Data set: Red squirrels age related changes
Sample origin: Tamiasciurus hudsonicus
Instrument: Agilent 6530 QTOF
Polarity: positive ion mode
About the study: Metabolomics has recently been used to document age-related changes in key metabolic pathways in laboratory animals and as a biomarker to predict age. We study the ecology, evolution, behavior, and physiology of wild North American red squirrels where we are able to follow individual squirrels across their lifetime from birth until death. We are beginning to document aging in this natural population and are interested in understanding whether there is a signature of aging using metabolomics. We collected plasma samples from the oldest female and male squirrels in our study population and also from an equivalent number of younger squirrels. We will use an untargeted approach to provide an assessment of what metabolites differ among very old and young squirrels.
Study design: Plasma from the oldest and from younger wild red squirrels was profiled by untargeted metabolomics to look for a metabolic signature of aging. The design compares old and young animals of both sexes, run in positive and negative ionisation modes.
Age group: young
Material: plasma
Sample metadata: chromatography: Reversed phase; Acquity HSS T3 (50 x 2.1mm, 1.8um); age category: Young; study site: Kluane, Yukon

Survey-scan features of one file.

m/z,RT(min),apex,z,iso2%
372.309,20.10,3.7e3,-,-
499.304,20.11,9.4e3,1,-
159.573,20.11,7.6e3,2,-
323.119,20.11,7.3e3,-,-
193.155,20.11,4.3e3,-,-
175.147,20.11,3.8e3,-,-
95.086,20.11,3.8e3,-,-
339.091,20.11,3.5e3,1,79
151.148,20.12,3.8e3,-,-
267.194,20.13,1.0e4,1,-
227.200,20.13,6.4e3,1,-
522.287,20.13,3.7e3,-,-
333.207,20.14,4.8e3,-,-
464.284,20.15,8.2e3,1,-
158.999,20.15,7.2e3,-,-
167.013,20.18,3.7e3,-,-
305.173,20.20,1.2e4,1,-
281.175,20.20,7.0e3,-,-
259.173,20.21,4.6e3,-,-
237.184,20.21,3.8e3,-,-
357.278,20.23,5.0e3,-,-
129.054,20.24,6.9e3,-,-
301.144,20.24,3.8e3,-,-
181.158,20.25,1.7e4,1,-
163.148,20.25,8.3e3,1,-
223.169,20.25,7.5e3,1,-
265.173,20.25,5.3e3,-,-
635.378,20.25,4.2e3,1,-
577.374,20.25,3.9e3,1,-
140.067,20.25,6.2e3,-,-
258.207,20.25,5.9e3,-,-
325.137,20.25,4.7e3,-,-
160.581,20.25,4.2e3,-,-
440.337,20.25,3.3e3,-,-
295.224,20.26,3.9e3,1,-
167.014,20.29,3.6e3,-,-
225.152,20.30,6.5e3,-,-
227.200,20.30,4.1e3,-,-
291.194,20.30,9.0e3,-,-
251.200,20.30,8.4e3,-,-
186.983,20.30,3.2e3,-,-
397.224,20.31,3.7e3,-,-
437.219,20.32,4.4e3,-,-
403.247,20.33,8.1e3,1,11
415.283,20.33,6.3e3,-,-
648.432,20.34,4.7e3,1,-
955.570,20.35,5.5e3,-,-
955.794,20.35,3.7e3,-,-
957.461,20.35,3.6e3,-,-
953.036,20.36,1.1e4,-,-
955.688,20.36,5.0e3,-,-
957.247,20.36,4.1e3,-,-
953.239,20.37,9.2e3,-,-
953.348,20.37,8.4e3,-,-
855.720,20.37,3.6e3,-,-
950.793,20.38,1.5e4,-,-
950.909,20.38,1.2e4,-,-
955.677,20.38,4.0e3,-,-
261.147,20.40,1.4e4,-,-
955.023,20.40,4.1e3,-,-
667.444,20.40,4.3e3,1,-
353.207,20.41,4.1e3,1,-
211.204,20.42,4.2e3,-,-
369.227,20.43,8.2e3,1,-
404.264,20.44,7.4e3,1,-
244.227,20.44,3.4e3,-,-
251.200,20.45,6.3e3,-,-
255.198,20.45,3.6e3,-,-
291.194,20.46,9.6e3,1,-
269.211,20.46,3.6e3,-,-
413.267,20.50,1.0e4,1,-
391.283,20.50,5.6e3,1,-
536.335,20.50,3.3e3,1,-
499.304,20.51,3.2e3,-,-
172.976,20.52,5.5e3,-,-
503.334,20.52,4.2e3,-,-
403.247,20.52,4.1e3,-,-
318.299,20.52,3.5e3,-,-
390.157,20.52,3.2e3,-,-
636.314,20.53,1.4e4,1,11
614.331,20.53,1.2e4,1,11
613.324,20.53,7.6e3,-,-
200.201,20.53,6.3e3,1,-
596.322,20.53,6.1e3,1,23
631.356,20.53,5.8e3,1,22
289.178,20.53,4.7e3,-,-
453.158,20.53,3.5e3,1,69
416.265,20.54,1.7e4,1,-
437.191,20.54,4.8e3,1,-
184.986,20.55,5.8e3,-,-
229.179,20.55,5.0e3,-,-
620.284,20.55,4.7e3,1,-
295.227,20.56,6.9e3,1,-
432.333,20.59,7.2e3,-,-
422.327,20.59,5.0e3,-,-
356.263,20.61,8.2e3,1,-
431.281,20.61,3.2e3,-,-
433.347,20.61,4.2e3,1,-
995.597,20.61,4.1e3,-,-
301.218,20.61,3.9e3,-,-
